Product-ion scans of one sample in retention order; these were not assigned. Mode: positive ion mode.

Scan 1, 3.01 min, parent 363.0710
114.0915=11%
135.0439=3%
139.0755=2%
165.0545=97%
166.0582=3%
183.0291=3%
197.8792=2%
207.0649=7%
231.0657=2%
270.8982=2%
275.0547=100%
275.0847=3%
293.0652=34%

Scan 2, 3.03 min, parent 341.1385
114.0913=36%
137.0596=100%
163.0749=5%
165.0546=5%
175.0753=26%
187.0750=34%
189.0908=23%
211.0750=8%
217.0859=18%
228.1577=5%
231.0806=21%
239.0713=27%
248.0839=6%
255.0655=7%
256.0728=14%
259.0747=7%
263.1055=39%
270.0883=41%
271.0956=43%
276.0776=16%
277.0866=5%
279.1018=17%
283.0967=18%
291.1010=73%
292.1080=9%
297.1111=5%
308.1030=9%
323.1288=9%

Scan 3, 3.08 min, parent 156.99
53.9397=11%
72.9375=4%
74.9380=30%
78.9975=10%
86.9735=3%
88.9528=2%
92.9483=8%
97.0078=21%
106.9921=46%
110.0714=9%
113.9639=5%
114.9671=4%
115.9641=100%
116.9720=3%
125.0024=68%
126.9554=14%
131.9743=3%
133.9501=7%
133.9744=21%
142.0776=3%
144.9653=5%
151.9601=4%

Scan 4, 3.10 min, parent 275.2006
55.0549=7%
67.0547=9%
69.0703=26%
79.0547=11%
81.0703=32%
83.0491=6%
83.0858=6%
91.0545=33%
93.0701=11%
95.0859=25%
105.0699=58%
107.0858=20%
119.0855=54%
121.1014=19%
131.0854=24%
133.1009=71%
135.0442=11%
145.1009=24%
147.1165=72%
149.0961=6%
159.1167=22%
161.1318=37%
163.1118=6%
173.0954=8%
208.8819=7%
226.8920=6%
257.1890=11%
275.2001=100%

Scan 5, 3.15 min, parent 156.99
53.9397=9%
72.9376=6%
73.9380=2%
74.9380=31%
78.9974=7%
86.9735=2%
88.9525=2%
92.9484=13%
97.0078=20%
105.9551=3%
106.9921=42%
110.0716=7%
113.9637=6%
114.9660=4%
115.9641=100%
116.9718=3%
125.0025=60%
126.9553=12%
133.9500=5%
133.9745=21%
142.0777=4%
144.9658=5%
151.9608=3%

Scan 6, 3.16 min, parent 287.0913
68.9975=5%
109.0649=10%
111.0441=100%
135.0439=90%
177.0544=68%
195.0904=8%
287.0912=2%

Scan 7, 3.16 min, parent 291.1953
55.0548=20%
67.0547=18%
69.0703=15%
79.0544=19%
81.0705=33%
83.0493=23%
93.0702=27%
95.0858=31%
105.0699=21%
107.0494=30%
107.0858=26%
109.0648=14%
109.1016=16%
119.0854=34%
121.0645=15%
121.1014=15%
131.0855=15%
133.1009=21%
135.0439=100%
135.0802=43%
145.1009=23%
147.0802=23%
149.0959=27%
155.0336=34%
159.1168=13%
161.0960=22%
273.1839=19%
291.1913=38%

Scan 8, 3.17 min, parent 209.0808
107.0858=2%
117.9596=4%
135.0439=100%
136.0472=6%
149.0592=4%
151.1117=5%
184.9689=4%
185.9277=15%
186.9280=2%
203.9381=34%

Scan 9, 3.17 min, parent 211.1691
55.0548=13%
67.0547=7%
69.0704=8%
81.0702=20%
83.0493=7%
83.0858=13%
93.0701=7%
95.0494=31%
95.0857=28%
97.0653=4%
99.0444=16%
99.0807=100%
105.0701=6%
107.0856=9%
109.0649=8%
109.1012=33%
119.0856=10%
123.0804=6%
123.1171=12%
127.0753=4%
133.1010=9%
135.1168=16%
137.0956=20%
147.1165=7%
155.1063=22%
175.1479=8%
193.1590=13%
211.1680=11%

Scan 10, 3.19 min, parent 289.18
55.0548=2%
81.0701=3%
91.0226=1%
95.0859=2%
107.0851=2%
109.1016=2%
119.0857=1%
121.0647=2%
121.1014=3%
135.0439=9%
135.0804=2%
145.1013=2%
159.0796=4%
159.1171=1%
161.0957=9%
173.0959=6%
175.0753=3%
175.1123=2%
185.0958=17%
185.1335=2%
187.1115=5%
195.0915=6%
199.1125=1%
211.1100=2%
215.1420=2%
243.1731=2%
271.1696=3%
289.1792=100%

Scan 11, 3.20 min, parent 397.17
57.0705=3%
96.0811=3%
98.0967=100%
99.1000=27%
114.0914=5%
182.1539=11%
183.1573=8%
311.1165=11%
312.1198=32%
313.1138=19%

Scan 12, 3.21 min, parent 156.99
53.9397=9%
72.9376=6%
73.9379=2%
74.9380=30%
78.9974=8%
88.9528=2%
90.9480=3%
92.9484=11%
97.0078=21%
105.9553=3%
106.9921=45%
110.0715=7%
113.9637=6%
114.9660=4%
115.9641=100%
125.0025=55%
126.9553=13%
133.9498=7%
133.9745=20%
142.0777=3%
144.9656=5%
151.9605=3%

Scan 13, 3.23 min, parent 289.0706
81.0702=1%
85.0287=2%
113.0231=2%
117.0699=1%
133.0647=1%
135.0442=2%
148.1120=2%
155.0335=1%
161.0594=3%
175.0386=1%
177.0545=3%
185.0595=2%
187.0384=5%
189.0540=2%
190.0616=1%
201.0545=4%
203.0695=1%
205.0493=29%
206.0526=6%
215.0699=2%
217.0854=2%
219.0647=2%
233.0437=2%
243.0644=1%
245.0805=11%
246.0844=3%
261.0750=2%
289.0702=100%

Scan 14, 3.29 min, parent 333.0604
68.9977=3%
135.0439=100%
136.0471=11%
177.0541=13%
245.0195=3%
245.0441=88%
246.0477=24%
263.0548=48%
264.0586=16%

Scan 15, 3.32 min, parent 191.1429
61.0112=5%
71.0494=5%
81.0701=9%
83.0494=4%
91.0546=4%
93.0700=9%
95.0493=8%
95.0857=16%
97.0649=5%
105.0699=10%
105.9629=4%
107.0854=24%
109.1012=10%
119.0853=9%
121.0650=4%
121.1009=24%
123.0802=4%
131.0854=13%
133.1011=16%
135.0803=100%
135.1162=9%
145.1008=11%
147.1167=13%
149.0959=11%
149.1322=12%
150.9506=4%
173.1323=28%
191.1428=58%

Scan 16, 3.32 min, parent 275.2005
55.0549=19%
67.0548=23%
69.0704=19%
79.0546=23%
81.0703=36%
83.0858=12%
91.0545=35%
93.0702=32%
95.0858=24%
105.0701=66%
107.0857=31%
109.0650=10%
109.1012=15%
117.0699=12%
119.0856=60%
121.1011=19%
131.0853=24%
133.1010=100%
135.1166=11%
145.1011=28%
147.1166=54%
149.0957=17%
159.1165=20%
161.1324=16%
163.1115=15%
173.1324=11%
257.1902=14%
275.2000=70%

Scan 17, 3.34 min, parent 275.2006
55.0549=21%
67.0548=22%
69.0704=21%
79.0547=24%
81.0703=42%
83.0860=17%
91.0546=43%
93.0702=38%
95.0858=29%
105.0701=65%
107.0857=33%
109.1013=19%
117.0699=14%
119.0856=65%
120.0888=13%
121.1011=21%
131.0853=27%
133.1011=100%
134.1045=18%
135.1169=13%
145.1011=28%
147.1167=48%
149.0960=14%
159.1168=19%
161.1325=15%
163.1115=15%
257.1898=11%
275.2003=66%

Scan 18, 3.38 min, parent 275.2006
55.0549=26%
67.0548=28%
69.0704=22%
79.0548=23%
81.0703=46%
83.0859=14%
91.0545=46%
93.0703=40%
95.0857=27%
105.0701=79%
107.0858=32%
109.0649=14%
109.1015=17%
117.0699=19%
119.0856=75%
121.1013=29%
131.0854=27%
133.1011=100%
137.0961=12%
145.1011=28%
147.1167=75%
149.0959=16%
159.1167=27%
161.1325=17%
163.1112=16%
173.1327=15%
257.1908=15%
275.2002=89%

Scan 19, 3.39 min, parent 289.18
55.0548=1%
67.0548=1%
95.0860=2%
107.0854=1%
109.1016=1%
121.1015=1%
135.0438=10%
135.1159=1%
159.0801=1%
161.0593=2%
161.0959=1%
185.0959=14%
187.1112=1%
195.0912=2%
199.1118=1%
211.1110=1%
253.1584=2%
289.1795=100%

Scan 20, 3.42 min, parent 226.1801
55.0549=21%
57.0706=20%
67.0548=23%
69.0704=37%
71.0860=13%
79.0545=10%
81.0703=63%
83.0860=68%
93.0702=24%
95.0858=53%
97.0651=18%
97.1015=48%
100.0758=10%
107.0858=37%
109.1013=12%
110.0965=11%
111.0807=15%
114.0918=15%
121.1012=34%
124.1123=16%
125.0959=11%
135.1170=11%
138.1275=11%
163.1480=56%
173.1320=15%
180.1745=100%
181.1586=14%
226.1798=31%

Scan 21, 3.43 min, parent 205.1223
71.0494=3%
81.0703=12%
91.0543=3%
93.0701=10%
95.0495=4%
105.0701=15%
107.0855=4%
109.0651=9%
113.9639=10%
117.0697=5%
119.0857=28%
121.0645=4%
121.1015=18%
123.0809=3%
129.0694=4%
133.1008=3%
135.0801=4%
135.1167=5%
145.1010=100%
146.1046=3%
147.0802=76%
148.0835=4%
159.1159=7%
161.0958=4%
163.1115=59%
182.9142=4%
187.1114=13%
205.1221=13%

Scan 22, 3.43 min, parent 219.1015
81.0704=14%
93.0703=10%
95.0860=15%
105.0702=10%
107.0858=11%
119.0858=14%
121.1017=10%
129.0697=13%
131.0854=33%
133.1013=10%
134.9558=12%
135.1169=14%
137.0960=12%
141.0697=17%
145.1012=23%
157.0649=14%
159.0801=30%
159.1168=23%
161.1324=12%
169.0650=15%
170.0732=5%
174.0672=47%
175.0746=10%
186.0679=9%
189.0908=100%
201.0908=41%
201.1640=21%
219.1016=38%

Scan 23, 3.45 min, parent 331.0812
65.8867=4%
135.0439=100%
136.0469=2%
281.0446=2%
285.8539=3%
298.0463=5%
315.0497=6%
316.0559=6%
331.0789=10%

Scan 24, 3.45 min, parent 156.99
53.9397=9%
72.9376=6%
73.9380=2%
74.9380=32%
78.9975=7%
88.9527=2%
92.9484=11%
97.0078=17%
105.9552=2%
106.9921=40%
110.0714=5%
113.9636=4%
114.9652=4%
115.9642=100%
125.0025=51%
126.9554=11%
133.9503=5%
133.9745=19%
144.9659=3%
151.9606=2%

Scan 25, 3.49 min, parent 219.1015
63.9240=23%
81.0703=4%
91.0543=3%
95.0859=4%
121.1015=3%
129.0698=12%
131.0855=30%
134.9559=6%
141.0698=15%
145.1006=3%
157.0645=20%
158.0721=6%
159.0802=28%
159.1168=7%
160.0523=3%
161.0954=3%
161.9868=6%
169.0645=13%
170.0722=3%
174.0671=40%
175.0750=10%
186.0666=11%
189.0908=100%
190.0948=8%
191.1056=6%
201.0909=45%
213.9223=3%
219.1012=40%

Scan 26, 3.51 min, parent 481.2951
67.0548=45%
95.0494=100%
97.0651=18%
105.0701=6%
107.0857=7%
109.1013=5%
111.0809=16%
114.0916=9%
119.0851=5%
123.0804=15%
124.0180=4%
133.1010=6%
135.0810=4%
137.0961=5%
145.1011=7%
147.1165=20%
149.0953=4%
157.1009=8%
159.1167=7%
161.1322=7%
171.1168=15%
173.0958=4%
175.1111=5%
187.1109=5%
189.1273=25%
213.1625=4%
249.1635=5%
363.6724=4%

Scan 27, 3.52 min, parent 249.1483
69.0338=26%
79.0545=8%
81.0704=15%
83.0494=11%
93.0701=24%
95.0492=19%
95.0857=21%
105.0704=16%
107.0858=10%
109.0646=16%
111.0803=9%
119.0854=52%
121.0647=9%
121.1013=8%
143.0849=9%
145.1013=9%
147.0804=53%
157.1016=8%
161.0956=26%
161.1325=36%
165.0544=9%
175.0757=10%
175.1478=29%
185.1331=37%
203.1427=100%
203.9381=21%
226.9534=23%
249.1482=18%

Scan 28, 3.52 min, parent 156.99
53.9397=7%
72.9375=5%
73.9380=2%
74.9380=32%
78.9974=7%
92.9483=9%
97.0079=17%
106.9921=39%
110.0715=5%
113.9637=6%
114.9657=4%
115.9641=100%
116.9719=2%
125.0024=50%
126.9554=11%
133.9499=5%
133.9744=19%
142.0777=2%
144.9656=4%

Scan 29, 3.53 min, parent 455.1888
95.0861=1%
114.0913=2%
156.0794=1%
371.7274=1%
455.1881=100%

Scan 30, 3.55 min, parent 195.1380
55.0547=18%
55.9349=19%
61.0111=18%
67.0547=44%
79.0546=27%
81.0703=100%
90.9479=30%
91.0543=26%
93.0702=74%
95.0860=46%
107.0857=68%
109.1013=18%
118.9248=37%
121.1012=23%
133.1013=35%
135.0439=17%
135.0806=26%
135.1166=88%
136.9350=20%
149.1321=20%
151.9586=18%
159.1164=23%
162.0547=21%
166.9951=22%
177.0901=29%
177.1273=23%
185.0054=18%
195.1375=30%

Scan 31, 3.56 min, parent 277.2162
55.0184=22%
55.0549=32%
67.0548=59%
69.0704=29%
71.0861=28%
79.0546=55%
81.0703=74%
83.0859=26%
91.0542=30%
93.0702=100%
95.0494=18%
95.0858=58%
97.0649=20%
97.1013=16%
99.0807=18%
105.0701=33%
107.0857=73%
109.1015=32%
111.0805=21%
119.0853=33%
121.1011=42%
133.1012=39%
135.1166=61%
147.1164=25%
149.1322=17%
161.1325=15%
163.1118=16%
277.2159=61%

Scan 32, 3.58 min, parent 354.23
76.0788=15%
79.0546=20%
93.0696=16%
177.1274=18%
177.8971=14%
196.8257=16%
253.1287=14%
294.2422=27%
335.2082=22%
336.2089=17%
354.2324=100%

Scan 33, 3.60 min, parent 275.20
67.0547=35%
69.0704=25%
79.0548=15%
81.0703=48%
83.0493=9%
91.0546=55%
93.0702=38%
95.0858=15%
105.0700=83%
107.0856=33%
109.1014=27%
119.0857=55%
121.0648=9%
121.1013=23%
131.0853=29%
133.1010=86%
135.0805=11%
145.1012=35%
147.1166=59%
149.0956=13%
159.0809=9%
159.1167=39%
161.1323=26%
173.1325=11%
208.8820=12%
226.8929=11%
257.1894=14%
275.2000=100%

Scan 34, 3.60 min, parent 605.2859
70.0190=2%
70.0657=46%
112.0758=76%
114.0556=2%
128.1067=10%
137.0595=40%
154.0861=90%
155.0887=3%
168.9381=2%
201.0543=4%
231.8492=2%
265.0838=2%
292.0720=3%
293.0812=10%
307.0960=24%
308.0666=2%
323.0924=20%
325.1065=24%
336.0621=3%
351.0858=100%
352.0880=4%
451.4311=2%

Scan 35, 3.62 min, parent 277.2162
55.0184=10%
55.0548=12%
67.0548=46%
69.0704=30%
79.0547=36%
81.0702=55%
83.0860=10%
91.0545=12%
93.0702=100%
95.0495=12%
95.0859=56%
99.0809=10%
105.0702=19%
107.0858=72%
109.1013=35%
119.0857=28%
121.1015=49%
125.0964=19%
133.1010=12%
135.1167=42%
147.1168=22%
149.1326=29%
157.1013=10%
159.1167=10%
161.1322=24%
163.1112=13%
163.1479=13%
277.2134=52%

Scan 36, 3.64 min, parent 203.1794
50.0239=3%
57.0704=3%
66.9272=3%
69.0704=12%
81.0704=23%
83.0862=4%
84.9603=25%
91.0546=6%
93.0702=14%
95.0860=36%
105.0702=38%
107.0856=21%
109.1015=28%
117.0698=4%
119.0855=44%
121.1012=18%
123.1172=6%
133.1011=39%
145.1012=13%
147.0797=4%
147.1167=90%
152.0541=3%
157.1002=5%
161.1323=27%
162.9732=4%
175.1118=19%
175.1483=7%
203.1792=100%

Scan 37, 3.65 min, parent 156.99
53.9397=6%
72.9376=5%
73.9381=2%
74.9380=29%
78.9975=6%
88.9527=2%
92.9484=12%
97.0079=16%
106.9921=32%
110.0713=4%
113.9639=4%
114.9673=3%
115.9641=100%
116.9723=2%
125.0025=46%
126.9554=8%
133.9500=4%
133.9745=19%
144.9660=3%

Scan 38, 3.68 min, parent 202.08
185.0467=6%
186.0505=70%
187.0528=9%
202.0763=100%

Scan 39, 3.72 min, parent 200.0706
145.1012=1%
185.0471=12%
186.0505=2%
200.0706=100%

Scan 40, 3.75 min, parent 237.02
55.9351=19%
64.9129=6%
72.0450=100%
73.0483=10%
95.0860=2%
107.0862=2%
121.1015=4%
169.9325=8%
183.9121=19%
201.9227=13%
203.9381=7%
213.9225=33%
231.9335=4%
237.0179=10%

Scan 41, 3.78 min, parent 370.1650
72.0812=8%
81.0704=2%
95.0855=2%
138.0550=2%
164.0464=18%
170.0853=2%
190.0860=15%
191.0936=2%
192.1018=54%
193.1052=2%
297.3366=1%
324.1242=2%
340.1175=15%
354.1347=19%
354.1756=2%
355.1411=26%
356.1439=2%
370.1646=100%

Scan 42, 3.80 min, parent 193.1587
67.0547=5%
71.0495=13%
79.0546=5%
81.0704=19%
83.0857=5%
93.0703=24%
95.0858=19%
105.0702=25%
107.0858=75%
109.1013=15%
111.0805=20%
119.0492=53%
119.0858=26%
120.0525=5%
121.1010=7%
123.0802=12%
123.1167=10%
133.0653=8%
133.1010=48%
135.0440=8%
135.1167=100%
136.1201=5%
137.0958=17%
147.1167=4%
149.1321=4%
151.1116=4%
175.1480=61%
193.1584=68%

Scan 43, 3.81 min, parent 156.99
53.9397=6%
72.9377=5%
74.9380=30%
78.9975=7%
92.9484=10%
97.0079=15%
106.9922=33%
110.0715=5%
113.9639=4%
114.9672=4%
115.9642=100%
116.9727=3%
125.0025=47%
126.9555=8%
133.9502=5%
133.9745=18%
142.0773=2%
144.9659=3%

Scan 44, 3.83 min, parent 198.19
74.0970=7%
83.0860=3%
100.0755=3%
106.9921=3%
107.0857=4%
125.0024=5%
133.1013=3%
165.0544=100%
166.0578=27%
174.9845=7%
179.1064=4%

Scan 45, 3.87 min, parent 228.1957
55.0549=16%
57.0704=4%
67.0548=27%
69.0703=21%
81.0703=47%
83.0859=38%
85.0652=4%
91.0545=7%
93.0701=13%
95.0858=100%
97.0649=3%
97.1015=23%
105.0699=3%
107.0853=7%
109.1013=59%
111.0801=4%
119.0852=11%
123.1166=9%
133.1014=14%
137.0959=3%
147.1170=7%
149.1323=3%
151.1473=3%
175.1479=19%
178.0988=3%
181.0854=11%
193.1575=3%
212.0652=36%

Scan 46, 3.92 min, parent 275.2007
55.0549=18%
67.0548=24%
69.0704=25%
79.0546=21%
81.0704=40%
83.0861=15%
91.0546=46%
93.0702=29%
95.0859=28%
105.0701=83%
107.0857=34%
109.1013=16%
117.0700=15%
119.0856=81%
121.1011=20%
131.0856=22%
133.1011=100%
135.0808=11%
135.1168=11%
145.1012=32%
147.1167=73%
149.0960=14%
159.1168=26%
161.1324=21%
163.1116=10%
173.1323=13%
257.1899=10%
275.2004=93%

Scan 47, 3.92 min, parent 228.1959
55.0549=20%
57.0706=3%
67.0548=34%
69.0704=24%
71.0498=4%
79.0547=3%
81.0703=40%
83.0859=37%
85.0655=4%
91.0547=3%
93.0704=9%
95.0858=100%
97.0653=3%
97.1015=21%
105.0703=3%
107.0859=8%
109.1013=53%
111.0808=4%
119.0858=13%
121.1012=3%
123.1171=9%
133.1015=13%
137.0964=3%
147.1175=6%
151.1487=3%
175.1480=22%
210.1852=3%
212.0654=10%

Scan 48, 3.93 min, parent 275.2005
55.0549=25%
67.0548=23%
69.0704=22%
79.0547=25%
81.0703=43%
83.0860=17%
91.0546=46%
93.0702=42%
95.0859=27%
105.0701=75%
107.0859=31%
109.1014=18%
117.0700=12%
119.0856=65%
120.0888=13%
121.1012=25%
131.0856=22%
133.1011=100%
134.1042=17%
135.1169=13%
145.1012=27%
147.1167=65%
148.1198=14%
149.0966=13%
159.1168=21%
161.1326=16%
257.1896=12%
275.2005=59%

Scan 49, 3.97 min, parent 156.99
53.9397=4%
72.9376=5%
73.9381=2%
74.9381=30%
78.9975=6%
92.9485=10%
97.0080=12%
102.0916=2%
106.9922=29%
110.0714=4%
113.9638=5%
114.9654=3%
115.9642=100%
116.9719=3%
125.0025=39%
126.9554=7%
133.9499=3%
133.9746=19%
142.0776=3%
144.9663=2%

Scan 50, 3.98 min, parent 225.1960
55.0548=3%
61.0402=10%
83.0859=18%
95.0858=3%
100.1123=84%
143.1178=20%
151.0753=3%
165.0909=11%
165.1269=8%
192.9114=3%
207.1384=3%
225.1959=100%

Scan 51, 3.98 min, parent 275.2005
55.0549=24%
64.9037=12%
67.0548=30%
69.0705=25%
79.0548=21%
81.0702=43%
83.0859=20%
91.0546=51%
93.0702=39%
95.0858=40%
105.0700=90%
107.0858=33%
109.0648=14%
109.1013=14%
117.0697=14%
119.0856=95%
121.1014=20%
131.0854=25%
133.1011=100%
135.0803=11%
145.1009=36%
147.1166=82%
149.0956=12%
159.1169=30%
161.1323=22%
173.1324=16%
257.1893=11%
275.2001=98%

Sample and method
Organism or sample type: Euphorbiaceae
Mass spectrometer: Q-Exactive Plus
Preparation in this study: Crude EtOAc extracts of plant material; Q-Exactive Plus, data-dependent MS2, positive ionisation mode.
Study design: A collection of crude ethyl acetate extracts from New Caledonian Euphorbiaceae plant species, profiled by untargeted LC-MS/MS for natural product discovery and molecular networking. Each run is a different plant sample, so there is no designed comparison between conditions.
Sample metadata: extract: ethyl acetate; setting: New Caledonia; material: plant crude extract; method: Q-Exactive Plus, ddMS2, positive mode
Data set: New Caledonian Euphorbiaceae part1
